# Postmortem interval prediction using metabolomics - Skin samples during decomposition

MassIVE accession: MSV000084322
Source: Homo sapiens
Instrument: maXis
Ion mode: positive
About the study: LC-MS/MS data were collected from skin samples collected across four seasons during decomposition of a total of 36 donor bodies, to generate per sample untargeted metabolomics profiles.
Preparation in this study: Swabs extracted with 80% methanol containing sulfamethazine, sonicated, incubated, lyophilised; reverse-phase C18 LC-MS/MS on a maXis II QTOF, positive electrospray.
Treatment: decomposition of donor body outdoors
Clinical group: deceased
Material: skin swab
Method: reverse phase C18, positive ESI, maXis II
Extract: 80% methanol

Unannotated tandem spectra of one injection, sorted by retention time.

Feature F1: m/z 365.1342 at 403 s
{89.0251, 4%}
{133.0863, 4%}
{145.0833, 8%}
{162.9727, 8%}
{163.0503, 4%}
{177.1674, 4%}
{201.1476, 13%}
{269.2200, 4%}
{303.2161, 19%}
{304.2306, 4%}
{325.1949, 12%}
{343.6677, 4%}
{363.2845, 6%}
{365.1350, 100%}

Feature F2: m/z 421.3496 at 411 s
{89.0579, 26%}
{133.0875, 8%}
{162.9823, 8%}
{177.1119, 9%}
{180.9900, 52%}
{199.0006, 14%}
{221.1331, 8%}
{237.0560, 8%}
{239.1499, 100%}
{240.1502, 12%}
{293.1248, 8%}
{311.1300, 8%}
{367.1940, 16%}
{421.3438, 58%}

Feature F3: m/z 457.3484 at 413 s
{121.1049, 4%}
{207.1671, 5%}
{208.1728, 4%}
{225.0805, 3%}
{229.1616, 5%}
{233.1445, 6%}
{247.1634, 3%}
{271.0746, 3%}
{327.1168, 3%}
{327.1464, 5%}
{438.3234, 3%}
{455.2823, 3%}
{455.3460, 22%}
{457.3477, 100%}

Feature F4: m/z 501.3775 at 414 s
{117.0894, 4%}
{157.1248, 3%}
{159.1282, 4%}
{175.1307, 6%}
{233.1794, 5%}
{235.0947, 5%}
{261.1023, 9%}
{293.2279, 3%}
{295.2200, 4%}
{309.1753, 3%}
{443.3012, 3%}
{498.2902, 5%}
{499.3579, 6%}
{501.3712, 100%}

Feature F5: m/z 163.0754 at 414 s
{105.0345, 65%}
{105.1008, 4%}
{163.0715, 100%}

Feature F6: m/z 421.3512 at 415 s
{133.0453, 24%}
{133.0652, 23%}
{133.0789, 22%}
{180.9899, 100%}
{198.1211, 18%}
{219.0486, 18%}
{237.0192, 28%}
{237.0553, 28%}
{239.1492, 97%}
{293.1151, 27%}
{315.2979, 25%}
{349.1543, 19%}
{367.1335, 17%}
{367.1917, 36%}

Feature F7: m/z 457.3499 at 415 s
{187.1456, 2%}
{207.1792, 6%}
{225.0768, 2%}
{229.1592, 4%}
{233.1520, 4%}
{235.1643, 2%}
{271.0664, 3%}
{277.0954, 3%}
{289.2178, 2%}
{359.3174, 2%}
{435.2584, 3%}
{438.2286, 2%}
{455.3565, 4%}
{457.3444, 100%}

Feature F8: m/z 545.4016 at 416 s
{233.0566, 2%}
{233.1510, 2%}
{234.0857, 3%}
{245.1434, 3%}
{257.1465, 2%}
{275.1581, 3%}
{276.0891, 2%}
{307.1500, 2%}
{309.1646, 2%}
{326.7231, 2%}
{337.1049, 18%}
{338.1064, 9%}
{543.3483, 3%}
{545.3975, 100%}

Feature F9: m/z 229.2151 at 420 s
{103.0505, 88%}
{109.1024, 76%}
{117.0796, 49%}
{127.1456, 100%}
{159.1382, 51%}
{193.1865, 97%}

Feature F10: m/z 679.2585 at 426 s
{184.0739, 3%}
{251.1312, 2%}
{337.0312, 5%}
{337.1047, 53%}
{338.1089, 10%}
{365.1351, 100%}
{365.2336, 2%}
{366.0869, 3%}
{366.1387, 18%}
{367.1425, 4%}
{549.8151, 3%}
{677.2285, 3%}
{677.3384, 6%}
{677.4823, 38%}

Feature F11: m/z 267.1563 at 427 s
{158.9929, 77%}
{175.1285, 95%}
{185.1112, 86%}
{231.0902, 51%}
{249.1489, 91%}
{251.1961, 100%}
{251.2383, 46%}

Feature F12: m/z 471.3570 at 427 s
{125.0578, 35%}
{171.0853, 35%}
{217.1493, 35%}
{233.0714, 48%}
{261.0755, 53%}
{261.1100, 100%}
{269.1692, 35%}
{277.2102, 37%}
{287.0915, 47%}
{411.3737, 44%}
{436.3244, 40%}
{451.3809, 39%}
{453.3603, 56%}
{454.3445, 39%}

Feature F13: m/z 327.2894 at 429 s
{97.1026, 6%}
{109.0773, 5%}
{123.1205, 4%}
{149.0896, 6%}
{173.1412, 4%}
{263.2656, 4%}
{268.7854, 4%}
{270.1615, 5%}
{291.2609, 5%}
{309.2792, 4%}
{325.1353, 10%}
{325.1983, 100%}
{325.2654, 17%}
{327.2863, 33%}

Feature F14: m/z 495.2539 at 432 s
{179.1277, 4%}
{199.1463, 5%}
{259.1009, 4%}
{261.1153, 4%}
{327.0111, 6%}
{383.1267, 14%}
{410.3646, 4%}
{439.1395, 6%}
{439.1953, 33%}
{440.1851, 7%}
{475.2533, 4%}
{493.2572, 4%}
{493.3245, 16%}
{495.2570, 100%}

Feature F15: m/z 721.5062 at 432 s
{199.1438, 8%}
{230.1617, 7%}
{261.1074, 7%}
{282.9189, 5%}
{307.2650, 5%}
{335.2116, 5%}
{365.1279, 7%}
{407.3277, 6%}
{582.2916, 5%}
{659.4667, 6%}
{718.4285, 5%}
{719.4001, 7%}
{719.4429, 6%}
{721.5040, 100%}

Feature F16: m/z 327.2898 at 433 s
{111.1122, 10%}
{158.1099, 5%}
{163.1357, 5%}
{183.1379, 5%}
{221.1121, 5%}
{260.7770, 5%}
{267.7064, 4%}
{291.2119, 4%}
{324.9962, 4%}
{325.1430, 7%}
{325.1971, 100%}
{325.2850, 6%}
{325.3426, 6%}
{327.2934, 13%}

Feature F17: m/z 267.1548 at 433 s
{213.1528, 5%}
{249.1498, 11%}
{249.2418, 7%}
{251.0946, 13%}
{264.0839, 8%}
{265.1413, 6%}
{267.1531, 100%}

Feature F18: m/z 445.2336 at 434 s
{123.1149, 14%}
{149.0331, 8%}
{157.1384, 8%}
{199.1542, 7%}
{233.0759, 17%}
{244.0963, 7%}
{289.1206, 11%}
{315.0970, 10%}
{316.0995, 8%}
{333.0931, 8%}
{389.1561, 14%}
{427.2861, 8%}
{427.3472, 7%}
{443.3377, 100%}

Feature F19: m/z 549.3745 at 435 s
{215.1491, 8%}
{233.0774, 7%}
{300.2009, 10%}
{314.0657, 7%}
{337.0967, 35%}
{338.0799, 11%}
{338.1016, 22%}
{381.1910, 11%}
{382.1983, 9%}
{457.3188, 7%}
{546.3983, 71%}
{547.3602, 22%}
{547.3938, 37%}
{549.3733, 100%}

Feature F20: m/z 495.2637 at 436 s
{93.0748, 17%}
{167.0713, 16%}
{235.1302, 19%}
{283.0246, 17%}
{293.1075, 18%}
{383.1329, 35%}
{384.1267, 17%}
{384.1489, 18%}
{412.2172, 16%}
{439.1380, 23%}
{439.1894, 82%}
{440.1992, 29%}
{493.2766, 29%}
{493.3284, 100%}

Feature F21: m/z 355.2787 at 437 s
{111.1171, 9%}
{113.0577, 10%}
{137.1369, 11%}
{147.0856, 9%}
{247.2496, 11%}
{263.2240, 9%}
{265.2385, 9%}
{293.2816, 12%}
{313.2922, 8%}
{331.3014, 16%}
{335.2861, 14%}
{339.3053, 8%}
{353.1969, 15%}
{355.2774, 100%}

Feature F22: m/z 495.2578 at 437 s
{201.1535, 3%}
{279.2103, 3%}
{365.1828, 3%}
{383.0312, 3%}
{385.1463, 4%}
{393.1503, 3%}
{429.3261, 4%}
{439.1901, 10%}
{441.2076, 10%}
{450.3492, 3%}
{479.3745, 10%}
{480.3893, 6%}
{493.3439, 8%}
{495.2546, 100%}

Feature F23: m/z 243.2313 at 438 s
{89.0597, 8%}
{103.0772, 15%}
{117.0887, 7%}
{125.0944, 5%}
{137.0778, 6%}
{165.1576, 6%}
{166.0724, 10%}
{170.0262, 8%}
{173.1559, 6%}
{205.1924, 6%}
{226.1148, 6%}
{243.2353, 100%}

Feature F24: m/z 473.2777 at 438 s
{159.0200, 25%}
{203.0166, 32%}
{234.0630, 19%}
{259.0881, 18%}
{261.1064, 46%}
{287.0677, 29%}
{299.1513, 18%}
{300.2570, 19%}
{317.1546, 49%}
{343.1230, 18%}
{373.2317, 18%}
{411.3306, 23%}
{471.2686, 24%}
{471.3320, 100%}

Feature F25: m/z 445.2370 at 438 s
{143.0751, 13%}
{199.1473, 19%}
{233.0824, 15%}
{245.2259, 14%}
{259.0368, 17%}
{259.1791, 13%}
{287.2085, 15%}
{315.0984, 24%}
{389.1654, 22%}
{397.3503, 12%}
{425.3385, 21%}
{427.3445, 20%}
{443.2733, 16%}
{443.3303, 100%}

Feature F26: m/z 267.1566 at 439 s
{101.0949, 27%}
{107.0890, 18%}
{228.2369, 15%}
{265.1323, 18%}
{267.1541, 100%}

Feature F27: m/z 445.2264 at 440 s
{132.1019, 10%}
{173.1050, 13%}
{177.1298, 11%}
{179.0670, 16%}
{189.1643, 11%}
{233.0790, 37%}
{259.0313, 39%}
{273.2638, 11%}
{401.3365, 12%}
{409.3487, 14%}
{443.2356, 11%}
{443.2712, 12%}
{443.3428, 89%}
{445.2264, 100%}

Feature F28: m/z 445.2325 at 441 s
{102.9608, 12%}
{169.0770, 12%}
{225.1193, 12%}
{259.0380, 13%}
{261.1721, 14%}
{273.2501, 12%}
{315.0523, 15%}
{367.3266, 12%}
{389.1523, 18%}
{425.3385, 12%}
{443.3218, 77%}
{443.3401, 69%}
{443.3863, 13%}
{445.2323, 100%}

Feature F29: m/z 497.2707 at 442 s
{177.1308, 5%}
{183.1720, 6%}
{227.1254, 5%}
{245.1383, 4%}
{247.1543, 5%}
{261.1115, 9%}
{277.2191, 6%}
{295.2240, 9%}
{385.1434, 9%}
{441.2180, 32%}
{442.1976, 6%}
{481.3210, 4%}
{495.2521, 10%}
{497.2681, 100%}

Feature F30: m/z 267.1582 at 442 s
{97.0944, 13%}
{155.0522, 7%}
{189.1310, 12%}
{249.1641, 9%}
{251.2337, 9%}
{267.1548, 100%}

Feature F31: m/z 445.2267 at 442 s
{163.1068, 15%}
{168.0630, 13%}
{173.0844, 12%}
{173.0989, 10%}
{179.0619, 17%}
{227.1479, 13%}
{287.1812, 11%}
{315.0733, 13%}
{415.3311, 11%}
{425.3057, 11%}
{427.3503, 22%}
{443.2292, 16%}
{443.3390, 61%}
{445.2292, 100%}

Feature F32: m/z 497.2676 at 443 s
{173.1053, 7%}
{184.1745, 7%}
{247.1513, 7%}
{249.2176, 13%}
{277.2245, 10%}
{295.2108, 14%}
{296.2050, 6%}
{385.1357, 7%}
{437.3346, 8%}
{441.2106, 31%}
{481.3576, 8%}
{495.2539, 14%}
{495.3371, 11%}
{497.2744, 100%}

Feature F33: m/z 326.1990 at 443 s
{133.1038, 12%}
{135.1082, 9%}
{143.1031, 15%}
{152.1413, 12%}
{177.0540, 15%}
{217.1852, 13%}
{234.2352, 9%}
{236.1462, 9%}
{237.2323, 12%}
{247.2410, 11%}
{269.1281, 10%}
{270.1362, 9%}
{322.2121, 9%}
{326.1982, 100%}

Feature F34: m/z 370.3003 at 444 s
{82.0710, 14%}
{95.0596, 16%}
{124.1252, 12%}
{159.1109, 15%}
{260.2330, 7%}
{297.1639, 4%}
{305.2477, 10%}
{329.2363, 12%}
{351.3026, 11%}
{352.3742, 7%}
{353.2638, 7%}
{368.1459, 10%}
{368.3404, 22%}
{370.2991, 100%}

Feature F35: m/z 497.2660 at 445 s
{91.0549, 17%}
{95.0900, 29%}
{141.0938, 19%}
{164.0783, 16%}
{189.1092, 19%}
{195.1374, 51%}
{221.0768, 16%}
{261.1103, 47%}
{277.2106, 60%}
{295.2167, 41%}
{315.1553, 16%}
{371.2496, 16%}
{481.3331, 16%}
{497.2687, 100%}

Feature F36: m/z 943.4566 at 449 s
{179.0699, 2%}
{259.0322, 9%}
{315.0969, 9%}
{365.2275, 3%}
{471.1838, 3%}
{499.2387, 3%}
{527.2332, 4%}
{528.2460, 4%}
{545.2492, 2%}
{601.3087, 100%}
{602.3203, 26%}
{603.3198, 12%}
{604.3156, 3%}

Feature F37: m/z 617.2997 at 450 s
{197.0464, 8%}
{233.0892, 7%}
{269.1374, 20%}
{285.0544, 7%}
{297.2504, 6%}
{315.0900, 9%}
{321.1797, 7%}
{323.1361, 11%}
{331.0812, 10%}
{427.3419, 6%}
{561.2379, 9%}
{615.3674, 8%}
{615.3975, 11%}
{617.3069, 100%}

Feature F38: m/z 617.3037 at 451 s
{167.0668, 5%}
{179.0644, 8%}
{259.0311, 9%}
{269.1359, 18%}
{315.0563, 5%}
{315.0958, 20%}
{317.1647, 4%}
{331.0947, 6%}
{389.1430, 6%}
{389.1749, 8%}
{487.1790, 4%}
{543.2410, 4%}
{615.4179, 4%}
{617.3044, 100%}

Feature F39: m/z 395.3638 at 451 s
{95.0740, 20%}
{123.0932, 21%}
{141.1271, 32%}
{149.1259, 24%}
{159.1206, 19%}
{176.1496, 20%}
{242.1228, 22%}
{251.1817, 21%}
{255.2005, 17%}
{291.1761, 19%}
{291.2017, 17%}
{337.0950, 18%}
{393.3059, 22%}
{395.3625, 100%}

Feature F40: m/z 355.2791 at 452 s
{153.1311, 43%}
{162.0863, 46%}
{174.1333, 41%}
{185.0902, 50%}
{230.0726, 40%}
{253.2119, 47%}
{300.2623, 36%}
{331.3029, 100%}
{332.3025, 43%}
{333.3287, 37%}
{337.2943, 33%}
{339.2861, 34%}
{339.3292, 63%}
{353.2608, 48%}

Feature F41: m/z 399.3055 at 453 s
{131.0793, 18%}
{158.1070, 15%}
{176.1496, 18%}
{213.1665, 14%}
{239.2317, 18%}
{287.1986, 16%}
{297.2546, 20%}
{322.3095, 18%}
{328.3179, 13%}
{380.3224, 28%}
{396.2728, 18%}
{397.2459, 17%}
{397.2795, 16%}
{399.3037, 100%}

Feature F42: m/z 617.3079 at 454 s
{179.0641, 4%}
{259.0298, 6%}
{269.1333, 18%}
{275.0320, 3%}
{315.0994, 18%}
{331.0931, 7%}
{333.1083, 4%}
{389.1702, 9%}
{390.1746, 3%}
{515.2404, 4%}
{543.2230, 4%}
{561.2336, 7%}
{615.4246, 3%}
{617.3029, 100%}

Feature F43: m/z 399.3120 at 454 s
{95.0825, 29%}
{100.0758, 28%}
{109.1038, 26%}
{166.0817, 35%}
{191.9801, 29%}
{199.1524, 31%}
{203.1491, 32%}
{226.9934, 32%}
{305.1439, 26%}
{350.3181, 29%}
{374.1544, 32%}
{380.3236, 100%}
{381.3170, 52%}
{381.3385, 45%}

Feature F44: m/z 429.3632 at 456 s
{155.0913, 19%}
{160.1170, 19%}
{204.1694, 17%}
{217.1731, 17%}
{248.2097, 21%}
{257.1888, 17%}
{393.3524, 41%}
{409.3342, 18%}
{409.3690, 22%}
{411.3634, 27%}
{413.3906, 22%}
{427.3152, 18%}
{427.3632, 18%}
{429.3676, 100%}

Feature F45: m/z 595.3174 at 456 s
{98.9892, 19%}
{99.0114, 24%}
{173.0839, 20%}
{180.9904, 100%}
{181.9902, 17%}
{293.1089, 23%}
{293.1198, 29%}
{296.9959, 17%}
{409.1116, 21%}
{465.1601, 17%}
{465.1879, 16%}
{521.2634, 21%}
{539.2639, 30%}
{593.3953, 26%}

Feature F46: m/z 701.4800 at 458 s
{117.0862, 1%}
{229.0478, 1%}
{229.1189, 1%}
{233.0842, 1%}
{234.0635, 1%}
{333.2212, 2%}
{337.0482, 1%}
{365.1357, 3%}
{391.2046, 2%}
{419.2411, 3%}
{420.2311, 2%}
{573.3390, 1%}
{699.4319, 1%}
{701.4780, 100%}

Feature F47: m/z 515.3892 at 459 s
{121.0701, 7%}
{162.1286, 5%}
{189.1507, 6%}
{191.1799, 8%}
{198.1066, 5%}
{213.0932, 5%}
{227.1277, 5%}
{239.2401, 7%}
{245.1393, 5%}
{256.2512, 5%}
{257.2449, 5%}
{495.3641, 7%}
{513.3486, 12%}
{515.3861, 100%}

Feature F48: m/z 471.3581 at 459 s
{95.0889, 4%}
{97.0862, 3%}
{109.0917, 4%}
{201.1507, 3%}
{203.1315, 3%}
{207.1321, 4%}
{210.1577, 3%}
{261.0457, 3%}
{261.1088, 5%}
{313.1949, 3%}
{351.3083, 4%}
{426.3375, 4%}
{469.3646, 4%}
{471.3647, 100%}

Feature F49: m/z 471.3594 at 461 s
{115.0374, 6%}
{135.1187, 7%}
{170.0533, 8%}
{195.1313, 7%}
{253.2523, 6%}
{261.1121, 14%}
{262.1073, 8%}
{398.2820, 9%}
{411.3195, 6%}
{424.3480, 7%}
{454.3293, 6%}
{455.3599, 6%}
{469.3423, 13%}
{471.3555, 100%}

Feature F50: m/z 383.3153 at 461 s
{159.0880, 4%}
{192.0101, 7%}
{213.1622, 5%}
{239.2365, 19%}
{261.2599, 4%}
{348.3297, 6%}
{349.3086, 7%}
{364.2839, 7%}
{366.3056, 6%}
{366.3368, 6%}
{366.3846, 10%}
{368.0429, 4%}
{381.0829, 8%}
{383.3162, 100%}

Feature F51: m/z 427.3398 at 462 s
{95.0487, 9%}
{95.0802, 9%}
{149.0644, 8%}
{161.1185, 9%}
{173.1319, 11%}
{175.1105, 8%}
{241.2058, 8%}
{325.2768, 8%}
{327.2572, 8%}
{407.3392, 14%}
{409.3466, 8%}
{410.3831, 8%}
{425.3446, 15%}
{427.3348, 100%}

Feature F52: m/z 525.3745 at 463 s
{117.0992, 3%}
{137.0613, 3%}
{211.0818, 6%}
{211.1108, 4%}
{235.0608, 3%}
{241.0511, 3%}
{241.1733, 3%}
{245.1461, 3%}
{295.2296, 3%}
{307.2596, 2%}
{315.2894, 3%}
{523.2952, 5%}
{523.3548, 38%}
{525.3717, 100%}

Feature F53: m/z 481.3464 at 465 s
{93.0692, 4%}
{97.1014, 4%}
{107.0876, 5%}
{121.0519, 4%}
{165.0811, 4%}
{189.1036, 6%}
{193.2018, 4%}
{241.1847, 5%}
{271.2255, 3%}
{307.2660, 4%}
{424.3635, 4%}
{465.3947, 5%}
{479.3363, 4%}
{481.3489, 100%}

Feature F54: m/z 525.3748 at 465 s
{123.0588, 4%}
{175.1481, 7%}
{219.2125, 5%}
{222.1113, 5%}
{235.0612, 6%}
{267.1551, 4%}
{277.1653, 5%}
{291.2609, 6%}
{315.1345, 5%}
{399.2920, 4%}
{514.2881, 5%}
{522.3513, 11%}
{523.3565, 100%}
{525.3705, 69%}

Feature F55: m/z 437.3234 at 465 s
{121.0845, 10%}
{143.0722, 8%}
{214.9875, 11%}
{234.1548, 10%}
{239.1783, 10%}
{253.1611, 10%}
{293.2286, 8%}
{306.1250, 11%}
{311.2685, 15%}
{324.2838, 11%}
{417.3054, 9%}
{435.2656, 11%}
{435.3483, 10%}
{437.3218, 100%}

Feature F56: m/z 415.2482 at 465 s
{97.0486, 63%}
{119.0837, 54%}
{191.1094, 51%}
{203.1607, 53%}
{267.2670, 55%}
{291.2600, 45%}
{309.2842, 100%}
{318.2035, 55%}
{355.1935, 85%}
{396.3674, 56%}
{398.1241, 79%}
{413.2523, 45%}
{413.3218, 51%}
{413.3497, 60%}

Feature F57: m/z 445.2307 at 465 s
{177.1593, 25%}
{179.0713, 23%}
{241.2048, 22%}
{245.1525, 28%}
{259.0137, 26%}
{279.2045, 25%}
{287.1932, 41%}
{288.2008, 21%}
{399.3578, 29%}
{409.3451, 22%}
{410.3665, 23%}
{425.3267, 23%}
{428.3575, 25%}
{443.3381, 100%}

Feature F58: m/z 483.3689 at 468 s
{95.0876, 13%}
{107.0863, 10%}
{125.0939, 9%}
{189.1109, 12%}
{231.2052, 9%}
{233.2133, 7%}
{275.1787, 8%}
{306.1993, 7%}
{350.2684, 7%}
{351.2924, 8%}
{464.3845, 7%}
{468.3612, 11%}
{481.3429, 29%}
{483.3659, 100%}

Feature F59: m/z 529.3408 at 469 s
{186.1378, 25%}
{195.0635, 42%}
{224.0653, 21%}
{251.0117, 28%}
{251.0549, 100%}
{269.0684, 77%}
{325.1227, 97%}
{326.1351, 32%}
{353.1887, 33%}
{381.1774, 81%}
{382.1900, 23%}
{451.3479, 33%}
{455.2495, 22%}
{486.3596, 21%}

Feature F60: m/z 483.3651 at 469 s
{137.1378, 58%}
{182.0881, 57%}
{188.9816, 41%}
{192.1236, 52%}
{195.1048, 67%}
{195.1335, 50%}
{207.1020, 59%}
{225.1134, 44%}
{243.0187, 42%}
{287.1754, 53%}
{343.2365, 50%}
{465.3392, 58%}
{481.3140, 100%}
{481.3535, 98%}

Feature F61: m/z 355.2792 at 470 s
{94.0717, 18%}
{126.1426, 25%}
{163.1221, 17%}
{227.1701, 20%}
{228.2012, 14%}
{250.2257, 16%}
{276.0750, 14%}
{317.2615, 17%}
{317.2850, 18%}
{317.3325, 15%}
{331.2896, 27%}
{335.3282, 16%}
{339.1755, 15%}
{355.2790, 100%}

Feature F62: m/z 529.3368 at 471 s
{97.0311, 18%}
{179.0795, 18%}
{195.0652, 21%}
{223.1308, 17%}
{227.0920, 24%}
{227.1332, 27%}
{251.0566, 100%}
{252.0590, 19%}
{269.0666, 80%}
{270.0674, 19%}
{325.1237, 96%}
{353.1884, 18%}
{381.1927, 32%}
{382.1934, 22%}

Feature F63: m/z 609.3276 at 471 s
{206.1398, 16%}
{223.1124, 16%}
{279.1571, 16%}
{294.2606, 19%}
{365.1273, 17%}
{423.3322, 18%}
{479.2491, 23%}
{553.2544, 33%}
{593.4553, 21%}
{606.3840, 21%}
{607.3867, 18%}
{607.4287, 41%}
{607.4761, 18%}
{609.3215, 100%}

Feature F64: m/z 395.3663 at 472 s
{97.1042, 38%}
{105.0693, 35%}
{109.1045, 60%}
{137.1334, 36%}
{147.1111, 36%}
{159.1161, 100%}
{201.1698, 69%}
{215.1811, 34%}
{235.2386, 34%}
{241.1829, 48%}
{255.2027, 41%}
{293.2422, 31%}
{297.2622, 34%}
{318.3514, 31%}

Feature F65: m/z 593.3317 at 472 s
{101.0617, 3%}
{237.0031, 3%}
{265.1528, 4%}
{283.2780, 5%}
{366.1328, 6%}
{381.1435, 3%}
{391.2074, 4%}
{409.0911, 4%}
{518.9743, 4%}
{537.2632, 13%}
{538.2772, 4%}
{539.2700, 5%}
{591.3961, 8%}
{593.3295, 100%}

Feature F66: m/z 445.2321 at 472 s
{97.1037, 15%}
{106.0471, 20%}
{111.0432, 15%}
{141.0483, 20%}
{157.1169, 15%}
{185.1140, 18%}
{303.2805, 15%}
{408.4398, 17%}
{427.3164, 15%}
{442.3537, 18%}
{443.2971, 27%}
{443.3463, 35%}
{443.3782, 19%}
{445.2304, 100%}

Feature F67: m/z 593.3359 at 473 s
{101.0584, 11%}
{159.0813, 12%}
{163.1478, 14%}
{169.1807, 11%}
{183.1375, 11%}
{238.0144, 11%}
{259.2008, 10%}
{293.2160, 13%}
{317.2544, 12%}
{537.2651, 22%}
{538.2678, 15%}
{591.3099, 29%}
{591.4337, 12%}
{593.3384, 100%}

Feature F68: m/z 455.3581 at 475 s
{161.1388, 76%}
{174.1329, 70%}
{177.0843, 79%}
{187.1148, 75%}
{199.1476, 70%}
{205.1256, 100%}
{220.2052, 81%}
{221.1971, 86%}
{225.1497, 99%}
{257.1584, 79%}
{263.2306, 71%}
{436.3733, 77%}
{437.3379, 76%}
{453.3415, 92%}

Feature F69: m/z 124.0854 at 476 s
{123.0421, 14%}
{123.0958, 10%}
{124.0511, 14%}
{124.0873, 100%}

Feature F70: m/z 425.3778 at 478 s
{109.1019, 63%}
{137.1281, 48%}
{150.1383, 36%}
{177.1608, 73%}
{180.9932, 92%}
{189.1619, 98%}
{231.2072, 53%}
{237.0462, 74%}
{313.2637, 39%}
{323.2824, 42%}
{405.3154, 38%}
{423.3177, 39%}
{423.3524, 100%}
{423.3848, 47%}

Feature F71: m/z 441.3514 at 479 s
{105.0664, 12%}
{178.1684, 5%}
{179.0909, 7%}
{203.1660, 5%}
{229.1380, 7%}
{245.2019, 7%}
{319.2093, 5%}
{401.2953, 5%}
{403.3752, 6%}
{421.3676, 5%}
{425.3342, 20%}
{439.2824, 6%}
{439.3236, 12%}
{441.3523, 100%}

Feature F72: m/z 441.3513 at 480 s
{111.1119, 6%}
{139.0775, 6%}
{259.2056, 5%}
{263.1747, 6%}
{291.2404, 8%}
{315.2321, 6%}
{397.3449, 6%}
{421.2659, 5%}
{421.3904, 5%}
{425.3157, 10%}
{425.3533, 6%}
{426.2698, 5%}
{439.3698, 5%}
{441.3561, 100%}

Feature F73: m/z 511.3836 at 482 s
{175.1487, 61%}
{177.1485, 24%}
{189.1658, 55%}
{191.1811, 52%}
{199.1562, 28%}
{201.1575, 56%}
{203.1767, 100%}
{229.1851, 26%}
{261.1808, 24%}
{263.1995, 28%}
{451.3520, 67%}
{509.3472, 51%}
{509.3778, 47%}
{511.3767, 52%}

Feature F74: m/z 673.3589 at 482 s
{117.0720, 14%}
{117.0923, 12%}
{215.1633, 13%}
{233.1803, 12%}
{271.2113, 12%}
{327.2934, 12%}
{407.0993, 12%}
{407.1997, 31%}
{447.2919, 15%}
{448.2934, 12%}
{584.4171, 13%}
{670.5027, 18%}
{670.9330, 12%}
{673.3651, 100%}

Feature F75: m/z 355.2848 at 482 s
{123.1154, 33%}
{125.0969, 27%}
{167.1855, 37%}
{181.1213, 31%}
{195.1775, 23%}
{224.1411, 33%}
{261.1944, 27%}
{279.2100, 23%}
{279.2316, 27%}
{297.2837, 37%}
{313.2062, 25%}
{331.3046, 50%}
{349.3108, 23%}
{353.3065, 100%}

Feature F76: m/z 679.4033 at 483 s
{115.0782, 9%}
{169.0381, 5%}
{175.1408, 5%}
{183.0513, 5%}
{285.0918, 11%}
{337.0975, 13%}
{365.0960, 8%}
{365.1410, 19%}
{415.2298, 6%}
{471.2951, 10%}
{549.2720, 7%}
{623.3523, 9%}
{677.4097, 11%}
{679.3941, 100%}

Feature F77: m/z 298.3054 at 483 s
{93.0746, 7%}
{123.1392, 10%}
{131.0608, 5%}
{149.1334, 6%}
{179.1656, 8%}
{183.1325, 5%}
{184.1830, 5%}
{185.1221, 6%}
{186.1932, 5%}
{200.1499, 6%}
{227.1925, 6%}
{257.2384, 11%}
{261.2641, 7%}
{298.3059, 100%}

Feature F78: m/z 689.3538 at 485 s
{117.0928, 11%}
{175.1242, 8%}
{197.0097, 13%}
{215.1288, 6%}
{233.0286, 7%}
{273.1874, 6%}
{393.2173, 6%}
{423.1945, 9%}
{479.2131, 8%}
{479.2585, 13%}
{480.2557, 10%}
{497.2723, 22%}
{687.5187, 11%}
{689.3502, 100%}

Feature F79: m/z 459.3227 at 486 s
{137.1345, 9%}
{138.1263, 7%}
{237.1832, 9%}
{243.1503, 9%}
{243.2048, 10%}
{412.3646, 12%}
{415.3686, 8%}
{421.3366, 9%}
{439.3177, 13%}
{439.3565, 51%}
{441.3632, 9%}
{457.3441, 35%}
{457.3708, 30%}
{459.3172, 100%}

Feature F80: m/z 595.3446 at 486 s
{145.0981, 9%}
{161.1229, 9%}
{163.0730, 9%}
{169.1299, 9%}
{255.2278, 10%}
{297.2370, 11%}
{310.3159, 18%}
{317.1960, 10%}
{437.3010, 9%}
{539.2752, 16%}
{593.3088, 13%}
{593.4130, 14%}
{593.4588, 9%}
{595.3381, 100%}

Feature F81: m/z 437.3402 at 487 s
{125.0540, 17%}
{155.0714, 14%}
{161.1155, 24%}
{165.1315, 23%}
{191.1804, 15%}
{214.1266, 16%}
{233.1082, 15%}
{249.2191, 20%}
{280.2147, 14%}
{419.3302, 38%}
{420.3505, 16%}
{421.3566, 16%}
{435.3863, 28%}
{437.3369, 100%}

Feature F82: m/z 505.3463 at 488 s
{95.0876, 87%}
{195.1866, 82%}
{199.1182, 70%}
{217.1450, 92%}
{334.9123, 55%}
{379.3604, 100%}
{421.1989, 59%}
{444.3851, 63%}
{459.2731, 59%}
{463.3014, 86%}
{463.3552, 69%}
{465.3578, 71%}
{484.2157, 53%}
{502.3849, 75%}

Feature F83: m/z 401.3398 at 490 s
{85.0667, 4%}
{93.0688, 7%}
{175.1086, 5%}
{185.1244, 6%}
{193.1993, 4%}
{199.1583, 4%}
{203.1554, 6%}
{215.1740, 4%}
{233.2187, 4%}
{271.2386, 4%}
{383.3372, 9%}
{399.3044, 12%}
{399.3386, 12%}
{401.3365, 100%}

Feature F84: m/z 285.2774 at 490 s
{97.0987, 70%}
{103.0732, 76%}
{195.1599, 100%}
{213.1884, 87%}
{269.1829, 80%}

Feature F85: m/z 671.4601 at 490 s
{171.1067, 31%}
{172.1037, 32%}
{175.1164, 28%}
{189.0957, 46%}
{227.1201, 80%}
{287.1624, 47%}
{397.2252, 58%}
{415.2297, 100%}
{483.3697, 64%}
{652.3578, 27%}
{653.4202, 27%}
{668.4919, 27%}
{668.5643, 27%}
{671.4598, 36%}

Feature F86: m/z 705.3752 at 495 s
{117.0830, 10%}
{175.1281, 17%}
{233.1776, 30%}
{259.1549, 11%}
{264.9283, 10%}
{320.7336, 10%}
{361.1631, 12%}
{365.1273, 17%}
{447.1988, 13%}
{476.2021, 10%}
{511.3079, 10%}
{703.4210, 10%}
{703.5154, 14%}
{705.3809, 100%}

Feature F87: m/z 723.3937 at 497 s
{239.1574, 44%}
{262.1675, 52%}
{307.2172, 61%}
{319.1117, 47%}
{379.1380, 46%}
{455.3351, 44%}
{463.1690, 44%}
{537.2683, 48%}
{561.3608, 44%}
{594.2513, 59%}
{612.2604, 46%}
{667.3444, 100%}
{707.5272, 43%}
{720.5070, 51%}

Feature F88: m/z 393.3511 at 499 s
{97.0993, 59%}
{105.0704, 27%}
{107.0886, 35%}
{134.0974, 24%}
{139.1511, 37%}
{163.1038, 22%}
{173.1174, 26%}
{229.1928, 22%}
{241.1945, 29%}
{261.2137, 24%}
{267.1865, 24%}
{337.1107, 23%}
{373.2882, 38%}
{393.3556, 100%}

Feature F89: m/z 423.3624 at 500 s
{93.0713, 51%}
{135.1161, 69%}
{177.1644, 100%}
{180.9921, 65%}
{189.1630, 97%}
{203.1819, 95%}
{205.1931, 65%}
{217.1683, 47%}
{219.1751, 64%}
{229.1677, 54%}
{231.2092, 64%}
{239.1579, 48%}
{285.2404, 45%}
{407.3705, 69%}

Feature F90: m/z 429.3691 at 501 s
{85.0664, 29%}
{95.0827, 25%}
{121.0726, 31%}
{121.0975, 25%}
{173.0778, 25%}
{173.1027, 38%}
{199.1414, 27%}
{245.1984, 25%}
{271.2119, 26%}
{275.2730, 26%}
{372.2511, 29%}
{412.3753, 26%}
{427.2905, 27%}
{427.3596, 100%}

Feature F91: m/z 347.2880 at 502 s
{260.8640, 6%}
{345.1672, 10%}
{345.2613, 8%}
{347.2882, 100%}
